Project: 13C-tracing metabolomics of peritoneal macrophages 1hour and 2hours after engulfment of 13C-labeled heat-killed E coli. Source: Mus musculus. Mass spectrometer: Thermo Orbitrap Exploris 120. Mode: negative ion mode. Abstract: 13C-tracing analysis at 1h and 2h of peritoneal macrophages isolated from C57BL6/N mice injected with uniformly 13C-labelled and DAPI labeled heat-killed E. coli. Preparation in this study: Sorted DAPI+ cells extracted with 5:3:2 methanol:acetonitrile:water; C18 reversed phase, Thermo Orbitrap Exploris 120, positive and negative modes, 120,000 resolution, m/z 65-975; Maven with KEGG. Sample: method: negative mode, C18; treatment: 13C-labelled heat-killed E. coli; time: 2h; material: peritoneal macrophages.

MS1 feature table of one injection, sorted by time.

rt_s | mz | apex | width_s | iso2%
130 | 183.139 | 2.3e5 | 5 | -
130 | 93.021 | 2.0e5 | 14 | -
130 | 385.154 | 1.8e5 | 10 | -
130 | 339.236 | 2.8e5 | 11 | -
130 | 399.252 | 2.6e5 | 5 | -
130 | 838.595 | 1.2e5 | 3 | -
130 | 407.283 | 2.2e5 | 6 | -
130 | 820.967 | 2.1e5 | 10 | -
131 | 422.151 | 3.6e5 | 4 | -
131 | 716.523 | 1.5e5 | 3 | -
131 | 511.369 | 1.4e5 | 4 | -
131 | 526.203 | 1.3e5 | 3 | -
131 | 91.022 | 4.0e5 | 2 | -
131 | 314.078 | 3.9e5 | 2 | -
131 | 297.047 | 3.3e5 | 2 | -
131 | 593.390 | 2.2e5 | 9 | -
131 | 66.010 | 1.8e5 | 4 | -
131 | 227.202 | 1.8e5 | 11 | -
131 | 409.271 | 1.7e5 | 4 | -
131 | 325.239 | 1.6e5 | 3 | -
131 | 611.037 | 3.4e5 | 1 | -
131 | 579.412 | 2.7e5 | 2 | -
131 | 522.391 | 2.6e5 | 6 | -
131 | 537.310 | 2.3e5 | 1 | -
131 | 379.234 | 1.3e5 | 3 | -
131 | 645.531 | 5.0e5 | 2 | -
131 | 469.293 | 4.7e5 | 7 | -
131 | 363.185 | 3.6e5 | 7 | -
131 | 387.294 | 3.1e5 | 8 | -
131 | 734.534 | 3.0e5 | 11 | -
131 | 313.181 | 3.0e5 | 1 | -
131 | 93.824 | 2.6e5 | 3 | -
131 | 421.299 | 2.4e5 | 6 | -
131 | 548.425 | 1.9e5 | 9 | -
131 | 91.305 | 1.7e5 | 11 | -
131 | 516.391 | 1.6e5 | 4 | -
132 | 354.203 | 4.2e5 | 5 | -
132 | 842.590 | 3.2e5 | 2 | -
132 | 65.014 | 2.8e5 | 8 | -
132 | 802.558 | 2.7e5 | 13 | -
132 | 619.481 | 2.6e5 | 3 | -
132 | 381.241 | 1.9e5 | 1 | -
132 | 595.371 | 1.6e5 | 1 | -
132 | 219.088 | 1.3e5 | 3 | -
132 | 779.518 | 1.3e5 | 4 | -
132 | 393.313 | 3.2e5 | 3 | -
132 | 852.612 | 2.7e5 | 13 | -
132 | 307.205 | 3.4e5 | 2 | -
132 | 611.329 | 2.9e5 | 6 | -
132 | 826.597 | 2.8e5 | 17 | -
132 | 343.267 | 4.1e5 | 9 | -
132 | 134.897 | 3.1e5 | 4 | -
132 | 817.579 | 3.0e5 | 14 | -
132 | 138.890 | 1.7e5 | 3 | -
133 | 547.422 | 4.5e5 | 12 | -
133 | 654.360 | 4.3e5 | 5 | -
133 | 452.294 | 2.6e5 | 11 | -
133 | 348.203 | 1.9e5 | 8 | -
133 | 97.579 | 1.8e5 | 8 | -
133 | 779.590 | 5.1e5 | 9 | -
133 | 534.354 | 4.9e5 | 12 | -
133 | 417.268 | 4.5e5 | 11 | -
133 | 580.360 | 4.0e5 | 4 | -
133 | 821.546 | 3.4e5 | 5 | -
133 | 166.994 | 2.9e5 | 9 | -
133 | 515.235 | 2.5e5 | 8 | -
133 | 101.024 | 2.4e5 | 6 | -
133 | 501.220 | 2.3e5 | 6 | -
133 | 161.914 | 2.2e5 | 2 | -
133 | 510.263 | 1.7e5 | 11 | -
133 | 93.021 | 1.6e5 | 3 | -
133 | 222.125 | 1.5e5 | 3 | -
133 | 239.165 | 1.5e5 | 2 | -
133 | 115.040 | 1.5e5 | 2 | -
133 | 239.060 | 1.1e5 | 2 | -
133 | 597.368 | 4.7e5 | 7 | -
133 | 457.211 | 3.6e5 | 6 | -
133 | 864.576 | 3.4e5 | 12 | -
133 | 523.217 | 1.8e5 | 2 | -
134 | 816.576 | 5.4e5 | 17 | -
134 | 284.268 | 2.6e5 | 5 | -
134 | 459.255 | 2.3e5 | 3 | -
134 | 758.578 | 2.3e5 | 6 | -
134 | 461.349 | 2.2e5 | 10 | -
134 | 439.183 | 2.0e5 | 2 | -
134 | 283.228 | 1.7e5 | 2 | -
134 | 211.127 | 1.6e5 | 4 | -
134 | 76.300 | 1.4e5 | 9 | -
134 | 521.397 | 5.7e5 | 10 | -
134 | 375.306 | 5.0e5 | 14 | -
134 | 539.326 | 3.7e5 | 16 | -
134 | 844.607 | 3.0e5 | 5 | -
134 | 435.164 | 2.7e5 | 7 | -
134 | 71.014 | 1.9e5 | 4 | -
134 | 587.239 | 1.2e5 | 2 | -
134 | 375.281 | 3.2e5 | 6 | -
134 | 602.446 | 3.1e5 | 1 | -
134 | 819.594 | 2.7e5 | 5 | -
134 | 345.283 | 2.5e5 | 3 | -
134 | 782.498 | 2.5e5 | 9 | -
134 | 598.371 | 2.2e5 | 9 | -
134 | 97.579 | 2.0e5 | 10 | -
134 | 641.572 | 1.8e5 | 5 | -
134 | 397.236 | 1.8e5 | 4 | -
134 | 772.528 | 1.7e5 | 3 | -
134 | 421.157 | 1.6e5 | 3 | -
134 | 887.557 | 1.5e5 | 2 | -
134 | 677.449 | 4.5e5 | 6 | -
134 | 481.302 | 3.9e5 | 14 | -
134 | 780.592 | 3.8e5 | 7 | -
134 | 687.478 | 3.3e5 | 2 | -
134 | 866.591 | 3.1e5 | 3 | -
134 | 439.256 | 2.4e5 | 14 | -
134 | 527.450 | 1.6e5 | 2 | -
134 | 463.274 | 1.6e5 | 2 | -
134 | 363.274 | 1.3e5 | 2 | -
135 | 527.253 | 4.2e5 | 15 | -
135 | 197.155 | 3.3e5 | 3 | -
135 | 134.897 | 2.7e5 | 2 | -
135 | 331.284 | 2.3e5 | 13 | -
135 | 390.294 | 2.2e5 | 6 | -
135 | 793.580 | 1.8e5 | 2 | -
135 | 421.299 | 1.7e5 | 2 | -
135 | 481.115 | 1.7e5 | 4 | -
135 | 369.268 | 2.0e5 | 5 | -
135 | 129.056 | 1.7e5 | 8 | -
135 | 828.570 | 1.6e5 | 6 | -
135 | 492.362 | 1.5e5 | 3 | -
135 | 761.517 | 4.4e5 | 11 | -
135 | 221.155 | 3.8e5 | 2 | -
135 | 90.834 | 2.6e5 | 1 | -
135 | 735.501 | 2.1e5 | 3 | -
135 | 341.270 | 3.1e5 | 2 | -
135 | 395.239 | 2.2e5 | 13 | -
135 | 724.524 | 1.6e5 | 3 | -
136 | 378.302 | 2.7e5 | 7 | -
136 | 257.212 | 1.6e5 | 2 | -
136 | 389.351 | 1.5e5 | 2 | -
136 | 685.462 | 1.3e5 | 3 | -
136 | 147.959 | 1.2e5 | 3 | -
136 | 404.292 | 3.2e5 | 4 | -
136 | 767.487 | 2.4e5 | 2 | -
136 | 614.358 | 3.5e5 | 18 | -
136 | 738.508 | 3.5e5 | 7 | -
136 | 815.563 | 3.4e5 | 5 | -
136 | 758.498 | 3.1e5 | 8 | -
136 | 369.268 | 3.0e5 | 3 | -
136 | 808.513 | 1.9e5 | 3 | -
136 | 613.033 | 1.9e5 | 2 | -
136 | 862.557 | 1.6e5 | 1 | -
136 | 779.517 | 1.5e5 | 6 | -
136 | 575.454 | 1.4e5 | 2 | -
136 | 548.425 | 1.4e5 | 2 | -
137 | 837.548 | 4.8e5 | 4 | -
137 | 375.310 | 4.1e5 | 5 | -
137 | 699.478 | 3.8e5 | 3 | -
137 | 418.344 | 3.6e5 | 8 | -
137 | 411.234 | 3.1e5 | 13 | -
137 | 613.560 | 2.9e5 | 14 | -
137 | 698.469 | 2.7e5 | 3 | -
137 | 784.513 | 2.4e5 | 9 | -
137 | 375.273 | 2.1e5 | 3 | -
137 | 443.233 | 1.8e5 | 2 | -
137 | 389.287 | 5.7e5 | 5 | -
137 | 491.359 | 4.1e5 | 2 | -
137 | 285.244 | 2.6e5 | 5 | -
137 | 341.168 | 2.5e5 | 2 | -
137 | 93.824 | 2.1e5 | 3 | -
137 | 691.464 | 2.1e5 | 4 | -
137 | 523.217 | 1.4e5 | 1 | -
137 | 402.145 | 1.3e5 | 1 | -
137 | 93.174 | 1.2e5 | 4 | -
137 | 743.487 | 4.9e5 | 2 | -
137 | 792.576 | 3.9e5 | 5 | -
137 | 574.451 | 3.4e5 | 2 | -
137 | 365.249 | 3.4e5 | 2 | -
137 | 236.096 | 2.4e5 | 5 | -
137 | 790.537 | 2.3e5 | 5 | -
137 | 419.169 | 2.3e5 | 8 | -
137 | 87.617 | 2.0e5 | 14 | -
137 | 716.523 | 1.9e5 | 12 | -
137 | 390.295 | 1.9e5 | 4 | -
137 | 713.994 | 1.8e5 | 2 | -
137 | 586.362 | 1.6e5 | 1 | -
137 | 703.598 | 1.5e5 | 7 | -
137 | 433.167 | 4.7e5 | 11 | -
137 | 763.533 | 3.5e5 | 9 | -
137 | 134.897 | 2.4e5 | 4 | -
137 | 522.221 | 1.3e5 | 1 | -
138 | 687.981 | 4.2e5 | 6 | -
138 | 233.155 | 3.2e5 | 1 | -
138 | 413.084 | 3.0e5 | 2 | -
138 | 307.205 | 2.2e5 | 2 | -
138 | 157.087 | 1.4e5 | 3 | -
138 | 471.264 | 3.9e5 | 5 | -
138 | 83.025 | 3.4e5 | 2 | -
138 | 423.112 | 3.1e5 | 3 | -
138 | 697.463 | 2.6e5 | 11 | -
138 | 447.244 | 2.2e5 | 5 | -
138 | 774.544 | 1.3e5 | 3 | -
138 | 684.456 | 2.5e5 | 2 | -
138 | 561.438 | 2.4e5 | 1 | -
138 | 699.497 | 1.9e5 | 4 | -
138 | 824.580 | 1.6e5 | 4 | -
138 | 458.261 | 1.5e5 | 5 | -
138 | 596.348 | 1.5e5 | 4 | -
138 | 818.591 | 3.5e5 | 9 | -
138 | 101.024 | 2.1e5 | 3 | -
138 | 128.035 | 2.0e5 | 8 | -
138 | 777.563 | 1.9e5 | 4 | -
138 | 674.973 | 1.6e5 | 3 | -
138 | 641.572 | 1.5e5 | 4 | -
138 | 433.336 | 1.2e5 | 1 | -
139 | 429.214 | 5.7e5 | 3 | -
139 | 383.257 | 3.3e5 | 15 | -
139 | 551.363 | 3.2e5 | 17 | -
139 | 586.532 | 1.9e5 | 15 | -
139 | 91.317 | 1.8e5 | 6 | -
139 | 867.539 | 1.8e5 | 2 | -
139 | 343.181 | 1.7e5 | 4 | -
139 | 87.393 | 1.3e5 | 7 | -
139 | 510.264 | 1.3e5 | 4 | -
139 | 482.333 | 1.2e5 | 2 | -
139 | 425.071 | 4.5e5 | 2 | -
139 | 369.268 | 4.0e5 | 2 | -
139 | 773.533 | 3.0e5 | 6 | -
139 | 697.965 | 2.9e5 | 7 | -
139 | 678.452 | 2.4e5 | 10 | -
139 | 908.537 | 2.2e5 | 1 | -
139 | 68.996 | 1.8e5 | 4 | -
139 | 202.076 | 1.6e5 | 2 | -
139 | 687.479 | 5.1e5 | 11 | -
139 | 734.498 | 4.3e5 | 5 | -
139 | 604.959 | 4.1e5 | 2 | -
139 | 415.211 | 3.4e5 | 11 | -
139 | 413.231 | 2.4e5 | 11 | -
139 | 768.549 | 2.3e5 | 8 | -
139 | 94.981 | 2.2e5 | 4 | -
139 | 89.024 | 2.2e5 | 24 | -
139 | 372.294 | 2.2e5 | 13 | -
139 | 452.278 | 1.8e5 | 3 | -
139 | 487.419 | 1.6e5 | 2 | -
139 | 522.221 | 1.5e5 | 3 | -
139 | 726.544 | 1.5e5 | 4 | -
139 | 161.914 | 1.2e5 | 4 | -
140 | 447.236 | 5.1e5 | 7 | -
140 | 686.469 | 1.7e5 | 1 | -
140 | 91.316 | 2.1e5 | 1 | -
140 | 526.204 | 1.8e5 | 9 | -
140 | 417.172 | 4.1e5 | 12 | -
140 | 794.570 | 3.9e5 | 9 | -
140 | 585.529 | 3.5e5 | 15 | -
140 | 735.479 | 2.5e5 | 8 | -
140 | 841.573 | 2.4e5 | 3 | -
140 | 688.482 | 2.4e5 | 3 | -
140 | 704.974 | 2.0e5 | 2 | -
140 | 538.378 | 1.7e5 | 2 | -
140 | 199.007 | 1.7e5 | 2 | -
140 | 786.509 | 1.6e5 | 8 | -
140 | 765.556 | 1.6e5 | 2 | -
140 | 380.247 | 1.1e5 | 4 | -
140 | 481.115 | 1.1e5 | 3 | -
140 | 710.471 | 5.4e5 | 8 | -
140 | 326.188 | 4.7e5 | 7 | -
140 | 365.280 | 4.5e5 | 2 | -
140 | 402.144 | 2.5e5 | 2 | -
140 | 461.349 | 2.0e5 | 6 | -
140 | 764.551 | 1.5e5 | 2 | -
140 | 750.592 | 1.4e5 | 4 | -
141 | 367.273 | 3.8e5 | 5 | -
141 | 699.980 | 3.3e5 | 4 | -
141 | 241.073 | 2.9e5 | 5 | -
141 | 293.179 | 2.8e5 | 8 | -
141 | 394.300 | 2.6e5 | 2 | -
141 | 171.103 | 2.5e5 | 13 | -
141 | 455.278 | 2.4e5 | 4 | -
141 | 773.633 | 1.7e5 | 12 | -
141 | 93.824 | 1.7e5 | 7 | -
141 | 281.249 | 1.5e5 | 2 | -
141 | 85.294 | 1.2e5 | 6 | -
141 | 445.247 | 4.8e5 | 3 | -
141 | 399.252 | 3.7e5 | 9 | -
141 | 95.280 | 3.4e5 | 1 | -
141 | 251.096 | 3.1e5 | 2 | -
141 | 698.470 | 3.1e5 | 4 | -
141 | 352.202 | 2.9e5 | 4 | -
141 | 311.259 | 2.9e5 | 2 | -
141 | 713.492 | 2.5e5 | 6 | -
141 | 684.455 | 2.5e5 | 4 | -
141 | 561.437 | 2.4e5 | 2 | -
141 | 674.469 | 2.1e5 | 12 | -
141 | 180.034 | 2.0e5 | 6 | -
141 | 417.208 | 1.4e5 | 2 | -
141 | 378.301 | 1.2e5 | 4 | -
141 | 540.328 | 1.3e5 | 1 | -
141 | 711.476 | 4.2e5 | 3 | -
141 | 98.171 | 3.3e5 | 1 | -
141 | 735.981 | 2.7e5 | 8 | -
141 | 665.317 | 2.4e5 | 15 | -
141 | 110.976 | 2.3e5 | 7 | -
141 | 382.263 | 2.2e5 | 8 | -
141 | 248.582 | 2.1e5 | 7 | -
141 | 723.497 | 1.9e5 | 13 | -
141 | 471.274 | 1.4e5 | 3 | -
141 | 674.485 | 1.4e5 | 2 | -
141 | 430.216 | 1.4e5 | 4 | -
141 | 701.513 | 1.4e5 | 2 | -
141 | 614.562 | 1.3e5 | 2 | -
142 | 305.192 | 1.9e5 | 8 | -
142 | 115.040 | 1.6e5 | 2 | -
142 | 365.249 | 4.6e5 | 5 | -
142 | 87.009 | 3.2e5 | 4 | -
142 | 393.312 | 2.4e5 | 5 | -
142 | 807.502 | 2.4e5 | 2 | -
142 | 673.463 | 2.7e5 | 14 | -
142 | 551.158 | 1.6e5 | 2 | -
142 | 796.547 | 1.4e5 | 2 | -
142 | 649.304 | 1.3e5 | 2 | -
142 | 519.258 | 1.3e5 | 4 | -
142 | 213.186 | 4.8e5 | 3 | -
142 | 88.391 | 4.2e5 | 1 | -
142 | 700.987 | 3.3e5 | 3 | -
142 | 136.893 | 2.4e5 | 1 | -
142 | 134.897 | 2.2e5 | 5 | -
142 | 867.538 | 1.9e5 | 2 | -
142 | 305.216 | 1.4e5 | 2 | -
143 | 491.191 | 5.4e5 | 19 | -
143 | 330.292 | 4.0e5 | 8 | -
143 | 426.188 | 3.9e5 | 6 | -
143 | 564.250 | 3.6e5 | 4 | -
143 | 367.246 | 3.6e5 | 7 | -
143 | 673.563 | 2.9e5 | 2 | -
143 | 266.151 | 2.2e5 | 4 | -
143 | 335.236 | 2.2e5 | 4 | -
143 | 545.238 | 1.7e5 | 8 | -
143 | 702.542 | 1.4e5 | 3 | -
143 | 381.241 | 2.9e5 | 12 | -
143 | 91.317 | 2.5e5 | 3 | -
143 | 607.443 | 2.5e5 | 1 | -
143 | 91.282 | 2.4e5 | 1 | -
143 | 725.492 | 1.9e5 | 6 | -
143 | 185.075 | 1.7e5 | 2 | -
143 | 390.295 | 1.5e5 | 2 | -
143 | 653.359 | 1.4e5 | 2 | -
143 | 523.341 | 1.4e5 | 2 | -
143 | 537.383 | 4.2e5 | 49 | -
143 | 572.328 | 4.0e5 | 1 | -
143 | 389.286 | 3.5e5 | 4 | -
143 | 307.205 | 3.2e5 | 3 | -
143 | 248.582 | 2.1e5 | 5 | -
143 | 820.562 | 1.9e5 | 3 | -
143 | 623.215 | 1.8e5 | 9 | -
143 | 614.563 | 1.8e5 | 2 | -
143 | 787.511 | 1.8e5 | 4 | -
143 | 785.670 | 1.5e5 | 4 | -
143 | 842.592 | 1.5e5 | 3 | -
143 | 793.558 | 1.4e5 | 3 | -
143 | 778.576 | 1.3e5 | 2 | -
143 | 420.154 | 1.2e5 | 2 | -
144 | 712.988 | 2.9e5 | 7 | -
144 | 673.965 | 2.7e5 | 3 | -
144 | 685.965 | 1.9e5 | 3 | -
144 | 777.563 | 1.4e5 | 2 | -
144 | 565.246 | 3.3e5 | 13 | -
144 | 680.472 | 1.7e5 | 3 | -
144 | 255.088 | 1.5e5 | 4 | -
144 | 147.959 | 1.4e5 | 4 | -
144 | 83.025 | 1.2e5 | 3 | -
144 | 337.143 | 3.5e5 | 1 | -
144 | 365.277 | 3.5e5 | 2 | -
144 | 459.255 | 3.1e5 | 4 | -
144 | 736.988 | 2.8e5 | 5 | -
144 | 301.166 | 1.7e5 | 1 | -
144 | 134.865 | 1.6e5 | 4 | -
144 | 450.297 | 1.4e5 | 2 | -
144 | 171.103 | 1.4e5 | 2 | -
144 | 744.555 | 1.2e5 | 3 | -
144 | 127.341 | 1.1e5 | 6 | -
144 | 125.900 | 1.1e5 | 2 | -
144 | 680.973 | 2.8e5 | 2 | -
144 | 686.973 | 1.9e5 | 4 | -
144 | 774.542 | 1.9e5 | 5 | -
144 | 504.211 | 1.9e5 | 5 | -
144 | 848.649 | 1.1e5 | 3 | -
145 | 389.340 | 1.6e5 | 4 | -
145 | 149.995 | 1.3e5 | 5 | -
145 | 437.287 | 2.3e5 | 3 | -
145 | 269.212 | 1.9e5 | 2 | -
145 | 691.463 | 1.7e5 | 4 | -
145 | 871.534 | 4.0e5 | 2 | -
145 | 408.269 | 3.7e5 | 6 | -
145 | 402.142 | 2.8e5 | 5 | -
145 | 688.482 | 2.6e5 | 2 | -
145 | 85.836 | 2.5e5 | 1 | -
145 | 88.004 | 2.3e5 | 23 | -
145 | 711.979 | 2.3e5 | 12 | -
145 | 492.193 | 2.0e5 | 6 | -
145 | 331.284 | 1.8e5 | 4 | -
145 | 341.160 | 1.8e5 | 4 | -
145 | 309.174 | 1.8e5 | 18 | -
